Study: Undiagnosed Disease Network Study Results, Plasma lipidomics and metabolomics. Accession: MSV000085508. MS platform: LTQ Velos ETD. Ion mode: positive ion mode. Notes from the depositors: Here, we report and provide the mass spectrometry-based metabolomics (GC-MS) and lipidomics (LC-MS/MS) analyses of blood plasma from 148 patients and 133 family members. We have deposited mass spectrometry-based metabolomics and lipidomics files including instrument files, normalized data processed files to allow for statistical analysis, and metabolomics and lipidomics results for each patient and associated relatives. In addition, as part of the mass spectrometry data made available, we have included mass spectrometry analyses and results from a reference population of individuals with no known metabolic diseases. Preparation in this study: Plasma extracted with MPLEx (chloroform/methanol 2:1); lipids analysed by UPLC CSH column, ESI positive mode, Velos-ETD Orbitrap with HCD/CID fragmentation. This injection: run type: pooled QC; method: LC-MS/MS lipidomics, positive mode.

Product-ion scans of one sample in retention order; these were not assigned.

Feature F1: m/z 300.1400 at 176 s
(85.0785 59)
(97.9915 29)
(171.1096 78)
(224.1135 40)
(225.1136 49)
(240.1025 55)
(241.2199 481)
(242.2941 44)
(254.2570 125)
(255.3060 43)
(259.3198 107)
(269.2048 65)
(272.2610 69)
(282.2590 270)
(283.1127 1000)
(283.7876 36)
(285.0490 24)
(292.3111 32)

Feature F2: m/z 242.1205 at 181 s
(81.0901 47)
(109.1113 90)
(151.0777 94)
(154.1018 50)
(155.0264 77)
(167.0143 77)
(171.0521 104)
(177.2038 44)
(182.0938 664)
(183.2018 78)
(199.1190 108)
(200.0952 139)
(210.1374 90)
(212.1982 47)
(213.8448 208)
(223.2612 146)
(224.0633 1000)
(225.0511 298)

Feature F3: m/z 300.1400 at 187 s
(156.0836 42)
(168.0740 93)
(177.0933 32)
(183.0875 44)
(197.1148 31)
(208.1279 43)
(211.2466 52)
(227.2528 34)
(239.9530 61)
(241.0671 147)
(255.0895 37)
(257.2556 47)
(258.0916 47)
(264.0746 44)
(265.1220 81)
(282.1129 305)
(283.0500 1000)
(291.1946 39)

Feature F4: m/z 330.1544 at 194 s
(168.9589 56)
(182.1457 68)
(186.0516 188)
(207.2274 680)
(258.1154 83)
(269.2602 108)
(270.2256 116)
(271.2328 111)
(272.3420 92)
(277.2620 62)
(288.1028 66)
(295.1582 152)
(297.2453 140)
(298.1754 1000)
(299.3481 51)
(311.2559 67)
(312.2323 228)
(313.2349 297)

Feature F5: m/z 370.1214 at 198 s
(135.0796 38)
(147.1437 44)
(156.0162 72)
(202.1660 44)
(205.1889 46)
(233.0945 38)
(243.2411 33)
(247.1085 46)
(257.2432 36)
(289.1795 51)
(294.1921 194)
(306.8503 40)
(322.2426 1000)
(323.3416 51)
(338.0986 361)
(339.2159 32)
(352.2701 88)
(353.3333 47)

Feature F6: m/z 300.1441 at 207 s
(86.0755 1000)
(123.0942 310)
(132.8665 95)
(168.1097 176)
(169.1305 205)
(172.8383 60)
(188.1668 74)
(208.2613 59)
(209.9403 85)
(232.0277 149)
(234.1147 51)
(238.1856 54)
(242.1716 63)
(255.3110 130)
(265.1922 115)
(272.3030 120)
(282.1337 562)
(283.1538 803)

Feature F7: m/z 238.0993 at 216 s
(93.0605 67)
(104.0009 464)
(105.0826 129)
(106.1417 124)
(109.0161 75)
(116.0842 79)
(175.1090 108)
(178.1726 396)
(179.1848 355)
(180.1917 86)
(182.0813 161)
(196.1508 373)
(202.1694 197)
(206.1476 123)
(214.0925 84)
(219.2520 203)
(220.1279 1000)
(221.0792 196)

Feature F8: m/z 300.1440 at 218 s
(86.1006 51)
(106.1001 95)
(112.0508 54)
(123.0229 62)
(124.0953 206)
(127.0939 48)
(140.9816 92)
(172.9262 96)
(181.2179 70)
(223.1842 63)
(236.1037 69)
(241.0578 50)
(242.1154 122)
(258.0493 243)
(272.3381 112)
(280.1292 53)
(283.1772 1000)
(283.8590 95)

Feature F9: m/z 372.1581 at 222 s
(147.9638 37)
(176.0241 451)
(176.8810 19)
(329.9106 27)
(353.2605 10)
(354.2370 19)
(355.1916 18)
(356.8942 26)
(372.1620 1000)

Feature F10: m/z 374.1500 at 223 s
(148.0506 28)
(176.0819 488)
(177.0856 94)
(374.1555 1000)

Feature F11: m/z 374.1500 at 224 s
(147.9756 88)
(176.0129 1000)
(177.0122 201)
(315.1569 22)
(327.9402 22)
(338.0466 40)
(339.1472 23)
(356.0430 104)
(357.1700 31)

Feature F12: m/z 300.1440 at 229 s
(106.1060 22)
(123.0127 33)
(123.9739 29)
(167.9299 72)
(170.2176 22)
(187.0768 27)
(240.1770 22)
(254.1873 81)
(255.9981 36)
(265.0614 55)
(272.1055 35)
(273.3069 31)
(282.1760 268)
(283.0931 1000)

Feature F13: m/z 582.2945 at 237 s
(399.8236 22)
(483.9716 32)
(485.1267 31)
(495.1166 1000)
(496.7303 31)
(522.4419 49)
(523.2360 25)
(550.1701 37)
(563.1082 40)
(564.2018 100)
(565.0526 40)

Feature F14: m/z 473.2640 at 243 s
(173.1249 108)
(231.0787 132)
(297.3186 105)
(301.1946 111)
(329.1911 135)
(330.2106 113)
(353.1192 141)
(357.1328 138)
(371.1328 231)
(377.1642 293)
(399.2361 115)
(409.3362 253)
(412.4016 143)
(415.2000 310)
(417.2074 109)
(437.3129 382)
(455.3349 1000)
(456.5461 198)

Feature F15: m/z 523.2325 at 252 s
(145.8551 84)
(293.2410 80)
(362.8413 571)
(380.8531 160)
(404.7313 89)
(433.1460 92)
(442.8064 732)
(450.1157 84)
(460.8186 1000)
(463.1644 89)

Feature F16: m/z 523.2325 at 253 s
(265.1828 36)
(279.1492 42)
(280.2557 52)
(339.3404 36)
(421.4732 72)
(424.6607 102)
(461.6734 44)
(463.0926 691)
(463.7638 81)
(465.1071 1000)
(479.2487 38)
(481.1228 36)
(486.4745 87)
(487.2416 52)
(504.4719 178)
(505.3766 409)
(506.2980 189)
(514.5790 167)

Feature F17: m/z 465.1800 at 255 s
(331.1096 27)
(387.0833 401)
(407.0211 31)
(408.0992 162)
(409.0321 1000)
(433.0276 615)
(447.1131 20)

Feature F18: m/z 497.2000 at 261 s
(127.0152 81)
(181.0260 192)
(182.0291 83)
(195.0416 551)
(196.0448 268)
(197.0460 165)
(245.0934 143)
(313.1197 141)
(314.1231 211)
(315.1250 216)
(369.1821 174)
(370.1852 360)
(371.1880 493)
(401.2071 71)
(439.1270 110)
(440.1311 567)
(441.1327 1000)
(497.1963 844)

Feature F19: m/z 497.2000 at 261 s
(195.0348 28)
(197.0423 31)
(369.1944 22)
(370.1891 110)
(371.1709 42)
(401.1940 94)
(419.1864 209)
(439.1567 248)
(440.1246 1000)
(441.0822 455)
(447.1310 52)
(465.1130 116)
(479.1634 59)

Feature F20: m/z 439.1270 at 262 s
(164.9857 28)
(178.9661 24)
(194.9925 526)
(283.0786 76)
(313.0943 1000)
(383.0218 305)

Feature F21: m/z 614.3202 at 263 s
(110.9443 55)
(127.0154 257)
(195.9441 55)
(197.0577 146)
(210.1088 62)
(221.7897 64)
(224.8944 60)
(227.0678 1000)
(241.0614 113)
(245.0941 238)
(280.8681 55)
(338.8146 53)
(351.0211 82)
(385.9237 55)
(401.2089 987)
(471.0964 54)
(521.4023 61)
(527.2159 325)

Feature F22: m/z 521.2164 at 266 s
(187.0380 115)
(263.0935 116)
(264.1512 323)
(279.2365 183)
(347.2932 765)
(385.1158 101)
(392.2075 181)
(395.1823 244)
(401.3112 116)
(413.6570 156)
(419.7863 95)
(432.6963 94)
(444.1976 98)
(459.8670 170)
(485.1801 286)
(502.4160 1000)
(503.4359 648)
(512.5405 155)

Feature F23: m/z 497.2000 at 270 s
(127.0154 86)
(165.0311 87)
(179.0467 73)
(181.0261 207)
(195.0417 630)
(196.0450 310)
(197.0461 221)
(284.1125 86)
(313.1198 157)
(314.1233 244)
(315.1252 195)
(369.1825 168)
(370.1855 423)
(371.1881 504)
(439.1282 131)
(440.1317 686)
(441.1332 1000)
(497.1966 881)

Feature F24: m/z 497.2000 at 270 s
(195.0054 36)
(369.1790 24)
(370.1598 103)
(371.1736 57)
(439.2041 229)
(440.1354 1000)
(441.0725 697)

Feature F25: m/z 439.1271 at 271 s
(164.9597 45)
(179.0447 23)
(195.0044 1000)
(259.1266 27)
(283.1196 74)
(313.1293 989)
(383.0682 466)

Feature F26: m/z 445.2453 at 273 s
(125.1619 67)
(170.9317 58)
(189.1088 72)
(266.9393 71)
(297.2017 72)
(341.1126 98)
(382.2295 112)
(387.1325 94)
(389.1655 60)
(399.0008 113)
(402.8128 135)
(409.2166 334)
(410.2425 61)
(426.4694 87)
(427.3228 695)
(428.5093 531)
(429.1263 1000)
(436.8246 351)

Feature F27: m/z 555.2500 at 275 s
(457.2294 24)
(495.1962 355)
(496.1871 988)
(497.1942 1000)
(537.2649 62)

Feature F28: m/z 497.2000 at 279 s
(165.0313 94)
(166.0341 52)
(181.0260 71)
(195.0416 835)
(196.0449 432)
(197.0461 423)
(245.0938 55)
(313.1204 51)
(314.1231 64)
(315.1248 102)
(369.1824 85)
(370.1852 117)
(371.1880 272)
(385.0698 54)
(439.1297 58)
(440.1315 397)
(441.1331 1000)
(497.1965 709)

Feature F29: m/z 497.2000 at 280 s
(194.9844 48)
(196.0322 26)
(370.1816 39)
(371.1726 22)
(439.1703 166)
(440.1503 836)
(441.1113 1000)

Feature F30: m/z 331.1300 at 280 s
(83.0196 104)
(101.0339 57)
(174.9406 623)
(180.9341 47)
(227.0611 100)
(231.0744 434)
(275.0603 1000)
(313.0637 60)
